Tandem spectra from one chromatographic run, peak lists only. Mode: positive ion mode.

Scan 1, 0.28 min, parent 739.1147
118.086[100] / 622.030[84] / 101.060[26] / 623.033[15] / 100.076[11] /
116.071[9] / 119.090[5]

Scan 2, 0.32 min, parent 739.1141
118.086[100] / 622.028[68] / 101.060[19] / 623.031[11] / 100.077[10] /
119.090[5]

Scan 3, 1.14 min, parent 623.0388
623.033[100] / 540.006[85] / 477.990[32] / 558.018[31] / 393.972[18] /
475.995[14] / 455.988[13] / 413.975[12] / 541.010[10] / 415.974[8] /
331.952[7] / 351.960[5] / 457.980[5] / 353.955[4]

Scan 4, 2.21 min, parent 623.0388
623.032[100] / 540.007[79] / 477.990[25] / 558.018[25] / 455.990[18] /
475.994[14] / 393.971[12] / 415.971[9] / 541.010[8] / 413.977[7] /
331.954[7] / 351.961[6] / 353.957[5] / 289.945[4] / 559.020[4]

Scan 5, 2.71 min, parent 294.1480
120.080[100] / 70.065[30] / 211.155[20] / 101.071[14] / 86.097[14] /
166.089[12] / 84.080[12] / 112.088[7] / 131.048[7] / 121.083[5] /
93.071[4] / 125.072[4] / 228.178[4] / 157.106[4] / 149.061[4] /
124.114[4]

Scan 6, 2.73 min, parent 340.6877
120.081[100] / 207.111[65] / 162.091[34] / 147.112[28] / 130.086[28] /
144.082[25] / 181.098[24] / 248.161[24] / 84.081[22] / 129.104[22] /
110.070[19] / 208.123[19] / 136.074[15] / 171.112[15] / 70.065[14] /
121.084[11] / 87.058[11] / 102.055[10] / 185.089[10] / 227.110[7] /
198.130[7] / 156.077[7] / 244.137[7] / 175.107[7] / 70.028[6] /
182.074[6] / 200.109[6] / 274.212[6]

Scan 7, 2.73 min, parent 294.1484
120.080[100] / 84.081[17] / 70.064[13] / 101.071[11] / 166.086[11] /
103.055[9] / 228.182[8] / 88.038[7] / 112.085[7] / 86.096[6] /
131.052[6] / 211.155[6] / 121.083[5] / 129.102[5] / 136.070[5] /
256.175[5] / 167.079[4]

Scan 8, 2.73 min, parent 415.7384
185.165[100] / 129.102[67] / 213.160[41] / 226.117[31] / 266.144[28] /
244.130[27] / 185.094[26] / 86.096[23] / 70.066[19] / 412.217[19] /
157.097[17] / 284.125[17] / 72.082[16] / 256.132[14] / 230.113[13] /
248.160[13] / 371.153[13] / 169.100[12] / 238.125[11] / 230.148[10] /
130.106[10] / 110.073[9] / 213.085[9] / 173.128[9] / 201.125[9] /
186.091[8] / 209.142[8] / 209.088[8]

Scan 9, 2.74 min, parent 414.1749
185.165[100] / 284.123[47] / 213.159[44] / 129.104[40] / 86.096[35] /
244.130[32] / 248.160[30] / 157.098[26] / 371.159[23] / 226.118[22] /
185.092[17] / 72.082[16] / 412.217[16] / 169.097[15] / 186.167[14] /
110.073[13] / 84.082[12] / 266.142[12] / 70.064[12] / 230.113[12] /
256.133[11] / 238.126[11] / 300.191[10] / 120.064[9] / 245.133[9] /
141.102[9] / 372.163[9] / 209.139[9]

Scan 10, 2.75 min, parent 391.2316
72.081[100] / 86.097[94] / 129.102[77] / 185.165[73] / 70.065[66] /
157.097[49] / 130.086[39] / 84.081[38] / 216.098[35] / 141.102[34] /
147.112[30] / 173.127[30] / 185.092[30] / 244.130[25] / 284.124[23] /
360.223[23] / 226.117[22] / 169.098[22] / 246.184[20] / 213.158[16] /
315.166[14] / 186.124[14] / 371.158[12] / 139.086[11] / 256.129[10] /
309.155[9] / 73.083[8] / 201.124[8]

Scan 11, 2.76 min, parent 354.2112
136.075[100] / 129.103[35] / 239.150[21] / 240.135[19] / 119.048[17] /
147.044[13] / 84.081[10] / 72.080[9] / 137.079[9] / 91.056[8] /
339.204[8] / 321.193[5] / 338.228[5] / 311.207[5] / 181.095[5] /
171.148[4] / 138.125[4] / 294.179[4] / 292.133[4] / 86.098[4] /
110.071[3] / 84.044[3] / 189.125[3] / 199.143[3] / 340.215[3] /
210.160[3] / 311.134[3] / 120.055[3]

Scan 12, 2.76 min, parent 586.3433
586.337[100] / 480.263[65] / 185.165[27] / 213.161[26] / 480.761[19] /
536.811[16] / 437.250[15] / 436.750[13] / 401.205[11] / 577.327[10] /
147.113[9] / 300.193[8] / 86.095[7] / 360.216[6] / 481.269[6] /
412.213[5] / 371.208[5] / 558.033[5] / 578.324[5] / 140.102[5] /
537.311[5] / 577.831[4] / 284.123[4] / 584.220[4] / 213.087[4] /
141.099[4] / 326.173[4] / 201.127[3]

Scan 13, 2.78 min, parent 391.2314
72.081[100] / 86.097[88] / 70.066[87] / 129.102[75] / 185.166[75] /
157.097[42] / 141.102[41] / 284.125[35] / 84.081[34] / 147.112[30] /
130.086[30] / 244.127[29] / 216.099[28] / 169.096[23] / 185.092[23] /
360.224[19] / 173.128[19] / 226.118[18] / 246.180[17] / 315.167[15] /
186.124[14] / 201.125[13] / 343.196[13] / 283.140[12] / 167.082[11] /
213.158[11] / 297.157[10] / 256.128[10]

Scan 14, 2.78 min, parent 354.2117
136.076[100] / 129.102[30] / 240.136[19] / 239.152[13] / 339.198[11] /
181.098[10] / 91.055[8] / 137.081[8] / 321.192[8] / 292.131[8] /
72.082[7] / 210.160[7] / 241.136[6] / 119.047[6] / 143.120[6] /
312.213[6] / 110.068[5] / 84.081[5] / 228.172[5] / 130.105[5] /
115.084[5] / 256.167[5] / 257.165[4] / 147.044[4] / 129.070[4] /
189.126[4] / 216.105[4] / 338.220[4]

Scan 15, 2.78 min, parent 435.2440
203.104[100] / 231.098[71] / 145.098[50] / 244.166[41] / 173.092[38] /
243.134[34] / 325.188[25] / 211.148[24] / 185.094[21] / 187.107[20] /
358.208[19] / 183.148[19] / 354.171[18] / 140.071[17] / 197.126[16] /
84.046[16] / 245.169[14] / 201.123[13] / 173.126[13] / 396.218[13] /
132.102[13] / 70.067[12] / 169.096[12] / 204.103[11] / 215.138[11] /
74.060[10] / 302.136[10] / 233.151[10]

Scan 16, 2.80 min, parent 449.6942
230.114[100] / 209.103[89] / 70.066[35] / 213.087[32] / 192.077[22] /
110.071[22] / 308.172[21] / 181.109[19] / 104.053[14] / 210.106[13] /
133.062[13] / 166.061[12] / 231.118[12] / 423.200[10] / 237.135[8] /
209.138[7] / 247.122[7] / 330.129[7] / 219.125[5] / 424.193[4] /
309.174[4] / 346.189[3] / 136.086[3] / 138.068[2] / 106.048[2] /
352.158[2] / 439.154[2] / 111.075[2]

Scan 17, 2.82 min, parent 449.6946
230.112[100] / 209.103[84] / 213.086[35] / 308.171[27] / 192.077[23] /
104.053[23] / 110.072[19] / 70.065[17] / 423.196[13] / 181.108[13] /
133.060[12] / 210.103[12] / 166.062[8] / 247.118[8] / 209.140[8] /
237.137[7] / 61.011[7] / 156.076[6] / 231.109[5] / 352.156[5] /
159.076[5] / 187.074[5] / 330.127[5] / 246.121[4] / 219.121[4] /
439.153[4] / 192.112[4] / 309.182[4]

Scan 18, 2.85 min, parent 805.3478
805.340[100] / 129.103[21] / 433.181[17] / 373.171[12] / 226.120[11] /
244.129[9] / 344.128[8] / 434.184[6] / 643.996[6] / 640.296[5] /
213.083[4] / 185.076[4] / 416.189[4]

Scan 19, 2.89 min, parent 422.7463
185.165[100] / 129.102[55] / 262.177[34] / 284.125[33] / 86.096[33] /
244.129[32] / 273.151[31] / 72.081[31] / 157.098[25] / 213.159[24] /
185.092[21] / 70.066[18] / 371.155[17] / 186.167[16] / 169.099[16] /
412.213[16] / 136.077[15] / 226.117[14] / 377.204[14] / 130.104[12] /
256.127[11] / 201.121[10] / 120.079[10] / 199.109[8] / 227.122[8] /
166.086[8] / 195.073[8] / 413.227[7]

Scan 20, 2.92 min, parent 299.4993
110.072[100] / 156.077[88] / 159.092[74] / 132.080[74] / 130.065[58] /
129.103[43] / 84.081[40] / 170.059[26] / 99.055[22] / 115.086[21] /
187.087[18] / 86.097[15] / 142.066[15] / 186.122[13] / 284.132[13] /
158.061[12] / 169.077[11] / 227.114[11] / 160.095[11] / 72.081[10] /
230.134[10] / 185.107[10] / 158.084[9] / 141.103[8] / 133.084[7] /
195.113[7] / 210.159[5] / 157.096[5]

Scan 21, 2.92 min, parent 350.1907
156.077[100] / 187.143[70] / 110.072[49] / 86.097[30] / 269.162[25] /
72.082[16] / 101.071[15] / 157.081[13] / 129.101[13] / 126.053[11] /
155.119[11] / 74.060[10] / 189.088[10] / 173.129[10] / 171.077[10] /
116.070[9] / 142.125[8] / 199.106[8] / 95.061[8] / 217.086[8] /
251.148[7] / 136.079[7] / 156.027[7] / 115.084[7] / 185.161[7] /
166.064[6] / 189.899[6] / 270.170[6]

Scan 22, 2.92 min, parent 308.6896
84.081[100] / 86.096[68] / 129.102[46] / 155.118[36] / 132.101[33] /
183.148[26] / 299.208[19] / 200.175[16] / 228.168[14] / 210.160[10] /
113.076[9] / 72.080[8] / 156.076[8] / 171.107[7] / 281.200[7] /
199.106[6] / 204.048[6] / 85.085[5] / 209.164[5] / 139.086[5] /
101.108[5] / 232.149[5] / 237.134[5] / 239.151[5] / 203.142[5] /
127.124[5] / 135.060[5]

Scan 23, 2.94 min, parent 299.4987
156.077[100] / 159.092[72] / 110.071[57] / 132.080[43] / 129.103[33] /
170.060[28] / 130.065[22] / 84.081[21] / 115.086[17] / 158.083[17] /
86.096[16] / 227.113[11] / 160.096[10] / 141.102[10] / 230.131[9] /
99.056[9] / 185.104[9] / 171.093[8] / 186.122[8] / 284.134[7] /
157.077[7] / 157.133[7] / 157.096[7] / 141.064[6] / 129.063[5] /
111.072[5] / 144.081[5] / 142.066[5]

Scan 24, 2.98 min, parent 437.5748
237.135[100] / 120.065[93] / 84.082[41] / 166.061[41] / 110.071[41] /
129.101[35] / 350.224[34] / 251.152[32] / 102.054[32] / 72.081[27] /
74.061[25] / 220.107[23] / 223.154[19] / 70.066[17] / 209.142[16] /
238.143[13] / 240.135[13] / 351.230[13] / 356.145[12] / 103.054[11] /
227.104[10] / 380.193[9] / 128.107[9] / 171.110[9] / 280.094[9] /
352.202[9] / 86.098[9] / 199.109[9]

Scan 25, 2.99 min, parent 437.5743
120.065[100] / 237.135[78] / 350.218[44] / 84.081[38] / 129.102[38] /
166.061[32] / 240.136[25] / 356.146[21] / 220.110[20] / 209.140[19] /
433.254[15] / 251.150[14] / 102.054[14] / 227.100[14] / 131.081[14] /
223.154[12] / 180.115[12] / 70.066[11] / 84.044[11] / 72.082[11] /
110.072[11] / 171.114[11] / 74.061[10] / 370.213[9] / 434.240[9] /
326.176[8] / 334.197[8] / 328.146[8]

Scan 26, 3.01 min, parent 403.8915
237.134[100] / 129.102[80] / 166.061[43] / 350.218[42] / 70.066[32] /
240.134[30] / 110.071[23] / 72.081[23] / 380.193[22] / 84.081[20] /
86.096[20] / 223.156[20] / 238.137[17] / 251.151[15] / 209.138[14] /
102.055[13] / 227.102[12] / 220.111[12] / 118.085[11] / 352.196[10] /
356.139[10] / 351.223[8] / 138.068[8] / 290.157[8] / 226.117[8] /
203.135[8] / 324.204[7] / 212.138[6]

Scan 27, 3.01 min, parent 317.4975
110.072[100] / 86.097[79] / 173.129[39] / 131.080[28] / 156.077[27] /
102.092[20] / 251.148[15] / 227.112[13] / 159.110[12] / 157.133[11] /
87.055[10] / 209.106[10] / 72.080[10] / 136.088[9] / 123.117[9] /
201.124[9] / 120.082[8] / 128.107[8] / 261.135[7] / 129.104[6] /
84.080[6] / 295.102[6] / 152.083[6] / 181.108[6] / 223.159[5] /
188.069[5] / 111.075[5] / 203.065[5]

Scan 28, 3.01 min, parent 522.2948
185.165[100] / 213.160[97] / 372.697[61] / 373.199[33] / 300.192[31] /
416.214[21] / 412.215[17] / 185.092[17] / 86.096[17] / 157.097[16] /
214.163[15] / 284.129[13] / 201.125[13] / 499.253[12] / 407.210[11] /
371.154[10] / 513.275[10] / 407.711[10] / 416.713[10] / 186.165[10] /
244.131[8] / 232.127[7] / 238.119[7] / 70.066[7] / 316.164[6] /
373.700[6] / 301.194[6] / 461.271[6]

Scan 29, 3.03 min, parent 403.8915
237.136[100] / 129.102[80] / 159.091[76] / 245.092[73] / 166.061[45] /
70.065[43] / 350.219[39] / 240.134[35] / 110.070[33] / 220.108[27] /
84.081[24] / 72.082[23] / 223.157[22] / 251.150[19] / 246.096[18] /
209.136[17] / 86.096[17] / 262.118[16] / 380.194[15] / 118.086[15] /
132.081[14] / 180.110[14] / 290.159[14] / 131.081[13] / 345.178[11] /
164.117[11] / 171.113[11] / 238.138[11]

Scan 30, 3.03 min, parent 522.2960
185.164[100] / 213.159[85] / 372.698[82] / 300.192[58] / 416.213[40] /
72.081[32] / 373.203[30] / 201.124[23] / 86.096[21] / 374.205[21] /
416.715[20] / 157.098[16] / 185.092[16] / 371.149[16] / 214.168[15] /
499.252[15] / 412.218[14] / 407.208[12] / 183.147[12] / 315.169[11] /
70.068[11] / 500.258[11] / 186.168[10] / 323.166[10] / 211.142[10] /
463.755[10] / 257.140[8] / 311.123[8]

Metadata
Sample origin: Homo sapiens
MS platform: maXis
Preparation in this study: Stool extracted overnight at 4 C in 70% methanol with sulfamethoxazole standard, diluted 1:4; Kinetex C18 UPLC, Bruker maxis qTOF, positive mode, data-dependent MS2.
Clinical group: Crohn's disease
Material: feces
Title: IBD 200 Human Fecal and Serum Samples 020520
